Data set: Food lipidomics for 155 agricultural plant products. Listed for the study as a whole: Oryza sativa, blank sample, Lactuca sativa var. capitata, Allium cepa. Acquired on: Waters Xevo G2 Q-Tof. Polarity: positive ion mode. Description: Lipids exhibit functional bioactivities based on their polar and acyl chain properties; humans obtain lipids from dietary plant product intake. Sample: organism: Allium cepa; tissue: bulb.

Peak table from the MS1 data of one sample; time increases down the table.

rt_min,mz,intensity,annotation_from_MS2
2.16,566.381,2.0e5,
2.23,188.959,1.1e3,
2.24,385.343,1.6e3,
2.25,384.347,5.2e3,
2.27,315.253,4.9e4,
2.27,301.237,4.3e3,
2.27,259.191,4.1e3,
2.38,580.398,1.2e3,
2.40,326.305,1.5e4,C20H40NO2+
2.43,372.347,2.3e3,
2.68,228.195,2.4e3,
2.69,228.198,2.0e3,
2.76,396.347,1.9e3,
2.83,228.196,2.1e3,
2.90,422.363,1.3e3,
2.95,394.331,1.1e3,
2.98,394.335,1.5e3,
3.00,394.331,1.5e3,
3.09,798.596,2.1e3,
3.10,391.283,1.3e5,
3.10,149.023,4.0e4,
3.10,167.034,2.2e4,
3.10,279.159,1.8e4,C16H23O4+
3.10,209.080,5.6e3,
3.10,413.265,4.9e3,
3.10,803.543,4.8e3,
3.10,429.242,2.7e3,
3.10,261.148,2.4e3,
3.10,450.352,2.1e3,
3.10,191.071,1.8e3,
3.10,449.340,1.7e3,
3.12,369.352,3.9e3,
3.12,168.035,1.1e3,
3.16,371.318,3.1e3,
3.16,592.458,2.3e3,
3.23,396.347,2.7e3,
3.25,585.410,2.3e3,
3.25,394.333,1.1e3,
3.25,585.417,2.2e3,
3.25,149.931,1.3e3,
3.26,383.368,3.6e3,
3.26,580.455,1.5e3,
3.29,774.559,1.8e3,
3.31,422.364,1.7e3,
3.32,392.290,1.2e3,
3.33,675.685,1.3e3,
3.33,338.341,2.7e4,
3.38,397.383,3.5e4,
3.38,594.473,2.3e4,C35H64NO6+
3.38,599.428,4.2e3,
3.38,1175.868,3.4e3,
3.38,798.567,1.5e3,
3.40,1170.914,1.9e3,
3.44,419.315,2.4e3,
3.47,425.376,1.5e3,
3.49,425.381,1.2e3,
3.50,740.522,5.9e3,
3.50,718.544,5.1e3,
3.50,556.496,1.6e3,
3.50,959.576,5.6e3,
3.51,954.616,1.0e4,
3.51,741.526,2.6e3,
3.52,959.569,4.3e3,
3.52,833.516,1.5e3,
3.52,961.582,1.2e3,
3.53,573.487,2.0e3,
3.53,850.526,1.5e3,
3.53,851.548,1.7e3,
3.54,774.562,1.3e3,
3.55,821.519,1.1e3,
3.55,561.496,1.1e3,
3.56,561.485,1.2e3,
3.56,876.559,3.9e3,
3.56,599.498,2.0e3,
3.57,859.535,2.7e3,
3.58,779.541,1.2e3,
3.59,701.541,1.6e3,
3.60,384.382,1.2e3,
3.61,700.534,4.3e3,
3.61,682.524,2.3e3,
3.61,338.340,1.3e3,
3.62,778.545,2.7e3,
3.62,720.563,2.4e3,
3.62,778.535,2.9e3,
3.62,573.489,2.3e3,
3.63,745.498,1.5e3,
3.63,847.536,1.3e3,
3.63,763.533,1.2e3,
3.64,716.521,4.3e3,
3.65,754.543,2.4e3,
3.65,717.535,1.3e3,
3.66,732.562,3.5e4,C40H77NO10 [M+H]+
3.66,570.510,7.8e3,
3.66,771.518,2.0e3,
3.66,789.553,1.6e3,
3.66,750.528,1.5e3,
3.66,561.489,1.1e3,
3.67,742.538,1.8e4,
3.67,337.271,1.4e3,
3.67,615.505,1.2e3,
3.71,852.559,3.2e4,PI 34:2; C43H79O13P [M+NH4]+
3.71,835.532,3.2e4,
3.71,800.584,2.1e3,
3.78,714.549,2.5e4,
3.78,793.565,1.2e4,
3.78,735.577,2.7e3,
3.78,572.519,1.1e3,
3.81,780.552,1.1e5,PC 36:5; C44H78NO8P [M+H]+
3.81,764.542,5.1e4,PG 34:2; C40H75O10P [M+NH4]+
3.81,575.502,4.6e4,
3.81,747.515,3.3e4,
3.81,738.506,7.6e3,
3.81,427.374,2.8e3,
3.81,805.563,2.1e3,
3.84,728.520,1.8e4,PC 32:3; C40H74NO8P [M+H]+
3.84,730.535,1.1e4,
3.84,599.500,3.8e3,
3.84,688.490,3.1e3,
3.84,719.543,2.8e3,
3.84,933.631,2.1e3,
3.84,712.498,1.4e3,
3.86,768.552,8.4e3,
3.86,733.561,2.3e3,
3.89,958.646,3.3e4,
3.89,716.563,1.7e4,C40H77NO9 [M+H]+
3.89,698.555,2.0e3,
3.94,756.552,4.0e4,C42H78NO8P [M+H]+
3.96,714.506,7.0e3,
3.96,782.871,3.8e3,
3.96,804.551,2.4e3,
3.96,1538.128,1.9e3,
3.96,796.583,1.8e3,
3.96,715.490,1.6e3,
3.96,1497.057,1.2e3,
4.00,782.567,1.1e6,
4.00,740.521,1.8e5,PE 36:4; C41H74NO8P [M+H]+
4.00,744.551,4.0e4,C41H79NO8P+
4.00,1564.129,3.1e4,
4.00,1522.084,2.1e4,
4.00,1480.035,9.1e3,
4.00,1484.069,3.3e3,
4.00,599.501,2.1e3,
4.00,1496.076,1.4e3,
4.03,704.520,1.3e4,
4.03,702.504,8.9e3,
4.03,840.621,5.4e3,
4.03,1469.058,5.0e3,
4.03,718.581,3.4e3,
4.03,687.493,2.2e3,
4.03,1526.094,1.5e3,
4.06,154.069,1.3e3,
4.10,770.567,4.5e4,C43H80NO8P [M+H]+
4.10,728.518,8.5e3,
4.10,732.550,3.6e3,
4.10,804.540,1.8e3,
4.16,758.567,9.4e5,C42H80NO8P [M+H]+
4.16,1516.129,2.8e4,
4.16,1540.143,5.0e3,
4.16,1498.088,2.0e3,
4.16,716.432,1.5e3,
4.16,759.865,1.2e3,
4.16,576.511,1.2e3,
4.20,716.520,2.5e5,
4.20,1474.085,2.5e4,
4.20,1433.042,1.8e4,
4.20,797.596,5.7e3,
4.20,719.531,5.3e3,
4.20,817.617,1.8e3,
4.20,1499.071,1.4e3,
4.24,1500.100,3.5e3,
4.27,784.582,2.1e5,
4.29,742.536,2.8e4,PE 36:3; C41H76NO8P [M+H]+
4.29,746.568,1.1e4,
4.29,842.636,2.2e3,
4.29,705.523,1.7e3,
4.29,688.491,1.4e3,
4.29,706.539,1.4e3,
4.29,806.570,1.3e3,
4.32,748.580,7.7e3,
4.32,397.384,5.7e3,
4.32,784.477,1.8e3,
4.35,794.567,1.5e4,
4.35,810.598,1.1e4,PC 38:4; C46H84NO8P [M+H]+
4.35,769.555,5.9e3,
4.39,772.584,3.1e4,C43H82NO8P [M+H]+
4.39,730.536,6.5e3,
4.41,962.682,2.6e3,
4.46,718.536,1.1e4,PE 34:1; C39H76NO8P [M+H]+
4.46,798.602,3.6e3,
4.48,760.582,9.5e4,PC 34:1; C42H82NO8P [M+H]+
4.48,818.641,1.2e3,
4.55,632.523,1.9e4,C39H66O5 [M+NH4]+
4.55,615.497,2.5e3,
4.60,744.548,3.1e3,
4.62,786.596,3.0e4,PC 36:2; C44H84NO8P [M+H]+
4.62,471.437,1.5e3,
4.66,537.534,1.4e4,
4.66,595.588,1.6e3,
4.66,770.573,1.5e3,
4.71,812.613,7.4e3,
4.72,776.611,6.2e3,
4.72,774.600,2.2e3,
4.76,608.523,8.5e3,
4.76,591.493,1.3e3,
4.79,816.664,1.2e3,
4.81,634.538,1.5e5,
4.81,617.511,1.6e4,
4.81,639.493,1.1e4,
4.81,337.274,6.0e3,
4.81,675.564,4.8e3,
4.81,599.502,4.1e3,
4.81,596.525,4.0e3,
4.81,676.577,3.4e3,
4.81,655.473,3.4e3,
4.81,648.556,2.0e3,
4.81,723.400,1.5e3,
4.83,639.496,9.2e3,
4.83,1255.999,1.3e3,
4.84,662.561,1.2e3,
4.86,1194.818,1.1e3,
4.88,778.623,1.9e3,
4.88,600.508,1.5e3,
4.90,779.638,1.3e3,
4.92,622.539,7.1e3,
4.92,391.285,1.6e3,
4.92,778.636,1.5e3,
4.92,147.933,1.3e3,
4.92,149.933,1.4e3,
4.92,1168.787,1.3e3,
4.94,760.587,5.4e3,
4.95,788.613,1.9e3,
4.95,790.631,1.4e3,
4.95,149.025,1.2e3,
4.98,790.619,1.3e3,
4.98,149.933,1.2e3,
5.00,784.589,2.5e3,
5.00,788.619,2.0e3,
5.02,758.574,5.5e3,PC 34:2; C42H80NO8P [M+H]+
5.02,722.491,1.1e3,
5.03,663.453,3.8e4,Tris(2;4-di-tert-butylphenyl)phosphate; C42H63O4P [M+H]+
5.03,680.480,9.6e3,
5.03,721.503,7.4e3,
5.03,762.639,5.3e3,
5.05,610.539,1.3e5,DG 34:2; C37H68O5 [M+NH4]+
5.05,313.275,1.3e4,
5.05,615.494,1.1e4,
5.05,575.502,1.0e4,
5.05,337.274,8.1e3,
5.05,593.514,6.3e3,
5.05,631.469,3.5e3,
5.05,651.565,3.0e3,
5.05,1207.992,2.2e3,
5.05,723.521,1.3e3,
5.13,636.555,2.5e4,DG 36:3; C39H70O5 [M+NH4]+
5.13,565.564,1.2e4,
5.13,339.290,1.6e3,
5.13,619.529,1.5e3,
5.13,657.480,1.4e3,
5.13,623.616,1.4e3,
5.15,844.614,2.2e3,
5.15,641.502,1.8e3,
5.16,815.627,1.4e3,
5.17,804.643,2.3e3,
5.17,601.519,1.2e3,
5.18,391.277,1.3e3,
5.19,814.632,2.6e3,
5.19,760.578,1.5e3,
5.20,654.603,1.8e3,
5.21,783.571,2.1e3,
5.21,893.543,1.7e3,
5.22,662.571,2.2e3,
5.23,760.588,1.5e3,
5.24,844.608,2.7e3,
5.24,788.618,1.4e3,
5.25,844.687,5.4e3,
5.25,663.573,1.3e3,
5.25,760.573,1.5e3,
5.26,759.584,1.7e3,
5.26,866.667,1.5e3,
5.27,784.583,1.7e3,
5.27,149.930,1.1e3,
5.27,814.619,1.9e3,
5.28,391.282,1.8e3,
5.28,1018.742,1.2e3,
5.29,624.555,5.5e3,
5.29,786.599,2.0e3,
5.29,1023.699,1.3e3,
5.31,788.648,1.6e3,
5.32,845.604,1.2e3,
5.32,814.629,1.2e3,
5.32,784.575,1.1e3,
5.35,688.485,1.2e3,
5.37,617.513,1.8e3,
5.38,612.555,1.0e4,DG 34:1; C37H70O5 [M+NH4]+
5.38,830.690,1.2e3,
5.39,830.662,1.8e3,
5.39,313.272,1.8e3,
5.41,638.606,6.3e3,
5.41,848.649,1.1e3,
5.43,1003.763,1.4e3,
5.43,826.664,1.3e3,
5.43,668.605,1.1e3,
5.43,759.571,1.8e3,
5.43,147.930,1.3e3,
5.44,391.280,1.9e3,
5.44,188.955,1.1e3,
5.47,1002.753,5.0e3,
5.47,1019.780,2.4e3,
5.47,391.283,1.7e3,
5.48,784.580,1.3e3,
5.48,790.662,1.3e3,
5.48,826.673,1.2e3,
5.49,844.595,1.6e3,
5.49,790.671,1.3e3,
5.53,800.615,1.3e4,PE 40:2; C45H86NO8P [M+H]+
5.53,638.572,5.3e3,
5.57,802.641,1.5e3,
5.57,664.598,1.4e3,
5.58,760.580,1.1e3,
5.58,783.572,1.6e3,
5.59,640.622,5.8e3,
5.60,593.598,3.2e3,
5.60,664.590,1.9e3,
5.60,854.681,1.2e3,
5.61,391.285,1.5e3,
5.62,843.648,1.6e3,
5.62,859.626,1.2e3,
5.62,828.669,5.8e3,
5.63,147.933,1.1e3,
5.64,854.688,3.8e3,
5.64,978.741,2.2e3,
5.64,843.674,2.2e3,
5.65,873.640,1.1e3,
5.65,652.625,4.7e3,
5.65,995.781,2.0e3,
5.65,859.635,1.3e3,
5.66,682.634,7.6e3,
5.67,653.625,1.9e3,
5.68,978.753,5.7e3,
5.68,996.779,1.3e3,
5.68,858.625,1.2e3,
5.68,1000.736,1.2e3,
5.69,688.496,1.1e3,
5.69,979.757,4.0e3,
5.69,652.622,3.0e3,
5.72,872.714,1.8e3,
5.73,391.281,1.5e3,
5.73,844.674,1.5e3,
5.73,1004.768,1.1e4,
5.73,872.728,1.9e3,
5.74,1023.799,1.2e3,
5.75,1021.795,4.8e3,
5.75,873.711,1.2e3,
5.76,1026.757,2.2e3,
5.76,762.571,1.6e3,
5.77,1022.799,3.0e3,
5.77,1046.772,2.9e3,
5.77,873.636,1.4e3,
5.77,814.631,1.0e4,PE 41:2; C46H88NO8P [M+H]+
5.77,1051.733,1.3e3,
5.78,842.667,8.2e3,
5.79,872.640,2.3e3,
5.79,147.931,1.1e3,
5.80,559.471,3.4e3,
5.80,1026.771,2.5e3,
5.81,759.582,1.3e3,
5.83,758.568,2.4e3,
5.83,858.705,1.2e3,
5.84,830.694,1.3e3,
5.85,684.649,3.0e3,
5.86,804.671,4.1e3,
5.86,654.640,2.8e3,
5.86,517.296,4.5e3,
5.86,520.299,1.6e3,
5.86,842.663,3.1e3,
5.87,830.686,2.0e3,
5.87,519.296,4.6e3,
5.91,724.693,1.6e3,
5.93,666.639,2.3e4,
5.93,696.654,1.5e3,
5.93,398.385,1.2e3,
5.94,856.701,6.7e4,C53H94NO7+
5.94,861.659,3.3e3,
5.96,980.770,1.5e4,
5.96,997.797,4.0e3,
5.96,688.493,1.2e3,
5.98,727.644,1.4e3,
5.98,1002.742,1.2e3,
6.00,782.576,2.2e3,
6.00,1002.765,1.7e3,
6.02,828.648,1.9e4,PE 42:2; C47H90NO8P [M+H]+
6.02,1023.811,6.3e3,
6.02,818.694,2.5e3,
6.02,1028.772,2.2e3,
6.02,1064.832,1.1e3,
6.02,601.519,1.1e3,
6.03,1006.785,1.8e4,
6.03,738.570,1.3e3,
6.05,561.488,4.9e3,
6.09,844.686,1.2e3,
